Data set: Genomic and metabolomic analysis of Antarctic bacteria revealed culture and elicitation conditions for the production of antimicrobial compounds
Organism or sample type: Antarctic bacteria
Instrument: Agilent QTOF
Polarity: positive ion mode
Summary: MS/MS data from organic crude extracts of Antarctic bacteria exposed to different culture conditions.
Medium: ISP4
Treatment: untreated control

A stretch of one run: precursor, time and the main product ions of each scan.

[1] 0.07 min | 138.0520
51.0210(26.86)  52.0314(43.53)  53.0401(57.67)  55.9340(100.00)  65.0384(73.73)  78.0322(63.38)  79.0425(40.19)  81.9367(27.44)  92.0507(39.62)  93.0553(62.11)

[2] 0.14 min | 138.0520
72.9347(2.17)  81.9368(22.28)  82.9319(2.41)  84.9343(2.29)  94.0632(9.83)  96.0777(22.45)  97.0779(3.36)  120.9502(3.37)  121.0351(2.86)  138.0545(100.00)

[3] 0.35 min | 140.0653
83.9372(26.34)  96.0445(23.84)  96.0799(32.40)  96.9268(18.97)  100.0312(15.60)  101.9012(9.19)  112.0296(9.95)  112.0853(19.36)  113.9386(22.17)  140.0669(100.00)

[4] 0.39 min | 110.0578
51.9400(5.10)  53.9971(7.87)  55.9340(100.00)  65.0385(12.26)  66.0382(9.25)  67.0414(15.71)  80.0493(25.68)  81.0432(4.10)  81.9394(7.46)

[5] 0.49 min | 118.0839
58.0625(1.20)  59.0726(14.55)  60.9873(1.75)  72.9385(1.01)  91.9303(1.90)  92.0496(1.21)  94.0402(4.09)  102.9500(1.07)  104.9677(5.86)  118.0859(100.00)

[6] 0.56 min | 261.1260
105.0312(4.03)  109.0668(6.65)  160.9216(2.77)  170.0640(15.77)  172.8643(9.16)  204.1567(5.41)  214.8304(3.67)  220.8168(6.45)  261.1293(100.00)

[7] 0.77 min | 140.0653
57.9333(3.28)  72.9348(3.30)  96.0420(2.97)  96.0779(60.89)  96.9200(4.57)  97.0816(10.42)  140.0681(100.00)

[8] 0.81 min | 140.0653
52.9445(6.94)  52.9989(5.80)  81.0566(13.22)  82.0567(7.39)  86.9538(5.95)  94.9481(15.21)  96.0781(100.00)  97.0813(5.04)  98.0838(8.97)  140.0635(28.74)

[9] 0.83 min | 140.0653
52.9991(33.64)  70.9587(4.80)  81.0522(11.77)  86.9904(7.02)  96.0788(100.00)  140.0679(32.28)

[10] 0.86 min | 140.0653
52.9995(9.83)  80.0517(4.55)  96.0784(48.44)  97.0807(2.30)  140.0679(100.00)

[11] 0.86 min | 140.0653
52.9987(35.96)  72.9378(11.37)  80.9982(12.88)  81.0511(5.20)  81.9951(5.72)  92.0503(4.32)  96.0781(100.00)  99.9813(8.28)  115.0516(5.78)

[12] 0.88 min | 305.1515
85.0276(6.41)  100.0778(5.72)  104.1011(13.51)  140.0690(5.06)  182.9590(7.71)  184.0513(8.53)  203.0842(6.47)  216.8911(6.88)  217.1036(11.47)  305.1547(100.00)

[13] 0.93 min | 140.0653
52.9981(8.20)  58.0686(6.01)  80.9929(2.98)  85.0506(3.46)  96.0783(73.54)  97.0795(6.27)  112.0884(4.01)  140.0674(100.00)

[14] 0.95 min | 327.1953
70.0632(100.00)  73.0670(22.85)  139.9781(25.68)  147.1040(50.10)  168.0024(5.40)  169.0802(45.51)  170.0838(22.45)  232.0318(28.54)

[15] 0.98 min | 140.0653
52.9984(13.00)  70.0634(2.51)  82.0571(7.24)  96.0776(53.08)  97.0827(5.68)  116.9648(2.75)  140.0674(100.00)

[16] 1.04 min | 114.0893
55.0558(15.17)  58.0658(100.00)  77.0383(14.18)  89.0363(15.10)

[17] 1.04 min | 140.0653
52.9983(21.80)  68.9389(10.62)  80.9918(8.78)  81.0549(12.12)  82.0688(6.27)  94.0633(5.92)  96.0773(100.00)  123.0517(8.83)  140.0664(7.05)

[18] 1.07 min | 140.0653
82.0656(3.77)  96.0782(67.72)  97.0800(3.04)  115.0512(15.03)  140.0675(100.00)

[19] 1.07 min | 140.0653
51.0227(42.55)  63.0236(81.59)  65.0364(45.53)  68.0522(17.15)  88.0281(17.96)  89.0383(100.00)  112.0275(28.78)  113.0361(40.38)  114.0444(35.33)  115.0594(24.15)

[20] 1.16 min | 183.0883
55.9330(7.29)  70.0659(23.82)  97.0623(3.16)  110.9587(4.50)  131.0525(6.65)  138.1315(7.28)  145.0741(3.60)  155.1472(3.28)  165.0712(5.49)  183.0912(100.00)

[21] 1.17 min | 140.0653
52.9987(35.16)  53.0382(18.15)  55.0540(22.86)  56.0469(62.35)  81.0527(41.16)  96.0798(100.00)  97.0807(46.73)  99.0631(45.19)  110.0149(26.05)  116.0578(15.55)

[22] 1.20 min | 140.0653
55.9379(2.36)  56.9644(2.56)  86.0957(6.63)  96.0797(38.13)  97.0220(4.45)  113.9818(1.91)  115.0550(2.79)  128.0584(4.99)  140.0684(100.00)

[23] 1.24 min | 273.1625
73.0651(37.12)  88.0791(100.00)  124.1179(76.46)  219.0986(94.69)  245.1072(82.52)  248.1204(28.13)  258.0654(77.27)

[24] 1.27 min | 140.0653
52.9996(8.57)  81.0555(2.33)  96.0782(34.55)  97.0798(3.45)  108.0837(1.56)  140.0681(100.00)

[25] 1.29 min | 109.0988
53.0256(10.28)  53.0381(34.52)  55.0531(9.17)  55.9338(100.00)  56.9334(18.86)  65.0366(8.47)  67.0539(8.92)  77.0424(16.47)  79.0535(24.77)  80.0453(12.29)

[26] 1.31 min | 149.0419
67.0515(8.26)  73.0466(6.68)  93.0657(10.08)  106.0333(10.00)  114.9997(9.31)  133.0128(96.58)  134.0114(15.82)  135.0141(8.45)  135.0821(7.03)  149.0452(100.00)

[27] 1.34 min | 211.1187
83.0897(3.48)  97.9653(3.32)  115.0489(2.73)  129.0692(5.78)  150.0412(4.26)  167.0265(3.52)  181.0750(5.76)  182.0854(43.14)  183.0823(5.40)  211.1219(100.00)

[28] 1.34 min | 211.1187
74.0114(13.72)  129.0531(10.05)  131.0764(9.10)  154.0647(49.19)  155.0707(8.76)  167.0554(9.67)  181.0755(38.55)  182.0826(100.00)  183.0865(21.59)  183.0985(14.18)

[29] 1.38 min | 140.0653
52.9995(46.39)  55.9331(10.41)  78.0477(14.82)  81.0556(41.80)  82.0596(18.27)  96.0773(100.00)  98.0783(19.96)  100.0322(17.04)  109.0778(16.19)  121.9536(15.71)

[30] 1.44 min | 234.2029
56.0468(4.71)  122.0786(9.66)  186.1808(10.40)  234.2044(100.00)
